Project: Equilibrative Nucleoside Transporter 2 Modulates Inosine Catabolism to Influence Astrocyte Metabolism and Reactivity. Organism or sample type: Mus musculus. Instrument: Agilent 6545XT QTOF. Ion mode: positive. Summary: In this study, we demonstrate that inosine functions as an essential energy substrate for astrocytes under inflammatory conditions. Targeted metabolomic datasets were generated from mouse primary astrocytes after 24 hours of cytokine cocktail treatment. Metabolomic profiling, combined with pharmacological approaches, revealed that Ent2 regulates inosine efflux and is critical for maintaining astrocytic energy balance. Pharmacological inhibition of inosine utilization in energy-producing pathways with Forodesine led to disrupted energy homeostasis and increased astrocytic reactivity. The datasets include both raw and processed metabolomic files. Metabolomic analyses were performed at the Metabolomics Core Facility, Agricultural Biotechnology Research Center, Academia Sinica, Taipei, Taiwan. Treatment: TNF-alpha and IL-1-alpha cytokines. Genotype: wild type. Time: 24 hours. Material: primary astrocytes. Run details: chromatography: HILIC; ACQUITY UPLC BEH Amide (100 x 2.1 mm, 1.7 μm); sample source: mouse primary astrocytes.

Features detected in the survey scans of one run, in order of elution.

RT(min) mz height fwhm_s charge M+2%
1.33 577.696 4.0e2 2 - -
1.33 547.678 1.3e3 3 3 -
1.33 562.353 1.3e3 3 3 -
1.33 438.279 8.6e2 2 - -
1.33 577.028 8.4e2 2 - -
1.33 267.145 7.9e2 4 - -
1.33 591.705 5.7e2 2 - -
1.33 282.190 5.4e2 4 - -
1.33 606.377 5.2e2 3 3 -
1.33 226.102 4.7e2 2 - -
1.33 199.054 2.6e2 2 - -
1.36 222.115 4.9e2 4 - -
1.37 132.065 1.1e3 6 - -
1.37 100.039 9.3e2 7 - -
1.38 206.101 1.2e3 6 - -
1.38 213.103 5.4e2 12 - -
1.38 155.070 4.3e2 43 - -
1.38 105.953 3.9e2 6 - -
1.38 198.185 1.1e3 3 - -
1.38 208.169 7.2e2 3 - -
1.38 146.081 6.2e2 7 - -
1.38 572.357 4.8e2 2 - -
1.38 137.097 4.6e2 4 - -
1.38 557.683 4.2e2 4 - -
1.38 209.154 3.8e2 4 - -
1.38 130.085 2.9e2 6 - -
1.39 601.709 8.8e2 2 3 -
1.39 128.070 8.4e2 18 - -
1.39 227.164 7.3e2 3 - -
1.39 616.383 6.9e2 3 3 -
1.39 645.733 6.5e2 3 3 -
1.39 660.409 5.8e2 3 3 -
1.39 675.083 4.9e2 4 3 -
1.39 241.002 3.0e2 6 - -
1.40 84.045 9.8e2 23 - -
1.40 587.032 6.2e2 3 3 -
1.40 631.059 5.1e2 3 3 -
1.40 704.768 4.1e2 2 - -
1.40 143.117 3.7e2 11 - -
1.41 276.976 5.6e2 7 - -
1.41 689.760 4.0e2 2 - -
1.42 144.065 9.0e2 7 - -
1.42 421.328 4.4e2 28 - -
1.43 211.133 3.2e2 16 - -
1.43 74.060 1.2e3 8 - -
1.43 113.071 7.0e2 9 - -
1.43 288.216 4.1e2 3 - -
1.43 193.122 3.9e2 4 - -
1.43 59.049 3.0e2 3 - -
1.43 107.049 3.0e2 4 - -
1.44 369.260 7.1e2 7 - -
1.44 277.162 6.3e2 5 - -
1.44 141.065 4.7e2 4 - -
1.45 109.064 5.5e2 14 - -
1.45 211.119 4.4e2 4 - -
1.45 116.071 3.6e2 8 - -
1.45 179.106 3.2e2 5 - -
1.45 202.105 2.9e2 5 - -
1.46 195.137 4.4e2 33 - -
1.47 212.164 6.0e2 5 - -
1.47 316.988 3.5e2 5 - -
1.48 283.949 9.8e2 7 - -
1.48 368.015 6.8e2 6 - -
1.48 88.076 4.1e2 10 - -
1.48 269.196 8.7e2 7 - -
1.48 308.138 5.4e2 5 - -
1.48 83.050 3.3e2 6 - -
1.49 250.986 3.9e2 30 - -
1.50 124.086 8.2e2 9 - -
1.51 241.030 1.0e3 5 - -
1.51 467.245 5.9e2 5 - -
1.52 111.044 5.7e2 7 - -
1.52 306.976 4.6e2 7 - -
1.52 169.132 4.1e2 4 - -
1.52 209.988 3.3e2 3 - -
1.52 322.949 3.0e2 3 - -
1.52 447.343 3.0e2 10 - -
1.53 104.071 1.1e3 19 - -
1.53 300.968 9.5e2 7 - -
1.53 112.076 4.1e2 5 - -
1.53 247.019 4.0e2 5 - -
1.53 215.978 3.7e2 6 - -
1.53 165.090 3.5e2 14 - -
1.53 449.357 3.1e2 4 - -
1.53 134.081 6.2e2 9 - -
1.53 263.012 5.6e2 6 - -
1.53 135.081 2.7e2 6 - -
1.55 113.115 3.6e2 16 - -
1.56 143.117 2.5e2 4 - -
1.58 155.107 4.8e2 20 - -
1.58 199.192 4.5e2 10 - -
1.58 239.127 2.9e2 4 - -
1.58 201.102 1.2e3 44 - -
1.59 213.032 1.3e3 7 - -
1.59 208.099 4.3e2 5 - -
1.59 128.125 2.6e2 5 - -
1.60 94.065 3.8e2 21 - -
1.60 99.055 3.7e2 16 - -
1.60 85.910 3.5e2 11 - -
1.61 126.055 1.3e3 10 - -
